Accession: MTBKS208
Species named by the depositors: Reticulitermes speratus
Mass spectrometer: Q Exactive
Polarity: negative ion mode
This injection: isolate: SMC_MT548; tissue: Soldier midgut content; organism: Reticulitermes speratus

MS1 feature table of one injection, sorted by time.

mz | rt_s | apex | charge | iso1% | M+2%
358.8509 | 2850 | 3.0e4 | - | - | -
375.8424 | 2850 | 3.0e4 | - | - | -
274.8895 | 2850 | 2.7e4 | - | - | -
455.7858 | 2850 | 2.7e4 | - | - | -
348.8587 | 2850 | 2.6e4 | - | - | -
496.7878 | 2850 | 2.6e4 | - | - | -
297.8266 | 2850 | 2.3e4 | - | - | -
385.8325 | 2850 | 2.2e4 | - | - | -
566.7705 | 2850 | 2.2e4 | - | - | -
443.8291 | 2850 | 2.2e4 | - | - | -
459.8038 | 2850 | 2.1e4 | - | - | -
511.7905 | 2850 | 1.4e4 | - | - | -
416.8091 | 2850 | 1.4e4 | - | - | -
339.8378 | 2850 | 1.3e4 | - | - | -
428.6218 | 2856 | 1.2e4 | - | - | -
452.0017 | 2863 | 1.6e4 | - | - | -
391.9885 | 2868 | 1.3e4 | - | - | -
236.9291 | 2874 | 1.9e4 | - | - | -
400.8361 | 2889 | 1.3e4 | - | - | -
488.8070 | 2898 | 3.4e4 | 1 | 24 | 18
349.8666 | 2898 | 3.0e4 | - | - | -
340.8350 | 2898 | 3.0e4 | - | - | -
582.7444 | 2898 | 2.6e4 | - | - | -
305.8602 | 2898 | 2.4e4 | - | - | -
350.9102 | 2898 | 2.2e4 | - | - | -
453.7863 | 2898 | 2.2e4 | - | - | -
385.8325 | 2898 | 2.1e4 | - | - | -
334.8633 | 2898 | 2.1e4 | - | - | -
494.7878 | 2898 | 1.7e4 | - | - | -
537.7462 | 2898 | 1.6e4 | - | - | -
502.7598 | 2898 | 1.5e4 | - | - | -
395.9074 | 2898 | 1.4e4 | - | - | -
453.8197 | 2898 | 1.4e4 | - | - | -
440.7908 | 2905 | 1.8e4 | - | - | -
433.9995 | 2922 | 1.3e4 | - | - | -
491.2615 | 2923 | 1.2e4 | - | - | -
315.0494 | 2925 | 1.3e4 | - | - | -
350.9103 | 2932 | 1.8e4 | - | - | -
549.7781 | 2932 | 1.3e4 | - | - | -
386.8408 | 2932 | 1.3e4 | - | - | -
537.7466 | 2939 | 1.7e4 | - | - | -
257.9128 | 2947 | 1.4e4 | - | - | -
225.9594 | 2953 | 3.1e4 | - | - | -
482.7880 | 2955 | 1.8e4 | - | - | -
533.8051 | 2964 | 1.2e4 | - | - | -
521.7721 | 2967 | 3.1e4 | - | - | -
502.7597 | 2967 | 2.9e4 | - | - | -
404.8458 | 2967 | 2.8e4 | - | - | -
472.8334 | 2967 | 2.7e4 | - | - | -
428.8869 | 2967 | 2.3e4 | - | - | -
424.7966 | 2967 | 2.1e4 | - | - | -
420.8197 | 2967 | 2.1e4 | - | - | -
382.8823 | 2967 | 2.0e4 | - | - | -
391.8172 | 2967 | 1.6e4 | - | - | -
339.8378 | 2967 | 1.6e4 | - | - | -
486.7854 | 2967 | 1.6e4 | - | - | -
465.7850 | 2967 | 1.4e4 | - | - | -
656.7133 | 2967 | 1.4e4 | - | - | -
391.9888 | 2967 | 1.3e4 | - | - | -
388.8405 | 2967 | 1.3e4 | - | - | -
274.8896 | 2972 | 2.9e4 | - | - | -
358.8507 | 2972 | 2.7e4 | - | - | -
408.8223 | 2972 | 1.9e4 | - | - | -
490.8075 | 2972 | 1.9e4 | - | - | -
424.9291 | 2972 | 1.4e4 | - | - | -
339.8274 | 2972 | 1.3e4 | - | - | -
478.7769 | 2972 | 1.2e4 | - | - | -
553.8873 | 2972 | 1.2e4 | - | - | -
469.9655 | 2974 | 1.4e4 | - | - | -
498.1779 | 2977 | 1.3e4 | - | - | -
411.9521 | 2990 | 2.0e4 | - | - | -
310.9932 | 2990 | 1.4e4 | - | - | -
482.8374 | 2991 | 1.3e4 | - | - | -
503.9451 | 2996 | 1.9e4 | - | - | -
488.8067 | 3001 | 3.0e4 | - | - | -
358.8508 | 3001 | 2.5e4 | - | - | -
326.8293 | 3001 | 2.5e4 | - | - | -
481.7912 | 3001 | 2.2e4 | - | - | -
385.8326 | 3001 | 2.1e4 | - | - | -
278.9021 | 3001 | 2.0e4 | - | - | -
611.7162 | 3001 | 1.5e4 | - | - | -
422.8204 | 3015 | 1.2e4 | - | - | -
539.7466 | 3017 | 1.7e4 | - | - | -
339.8376 | 3017 | 1.3e4 | - | - | -
502.7594 | 3018 | 3.0e4 | - | - | -
386.8407 | 3018 | 2.9e4 | - | - | -
494.7888 | 3018 | 2.5e4 | - | - | -
382.8821 | 3018 | 2.1e4 | - | - | -
408.8223 | 3018 | 1.5e4 | - | - | -
428.8864 | 3018 | 1.5e4 | - | - | -
332.8485 | 3018 | 1.4e4 | - | - | -
406.8455 | 3018 | 1.3e4 | - | - | -
452.2930 | 3024 | 2.2e4 | - | - | -
483.7909 | 3024 | 1.3e4 | - | - | -
491.2615 | 3025 | 1.3e4 | - | - | -
364.9091 | 3031 | 1.3e4 | - | - | -
268.0068 | 3033 | 3.4e4 | - | - | -
529.8009 | 3033 | 2.5e4 | - | - | -
395.7795 | 3033 | 1.5e4 | - | - | -
559.8348 | 3033 | 1.5e4 | - | - | -
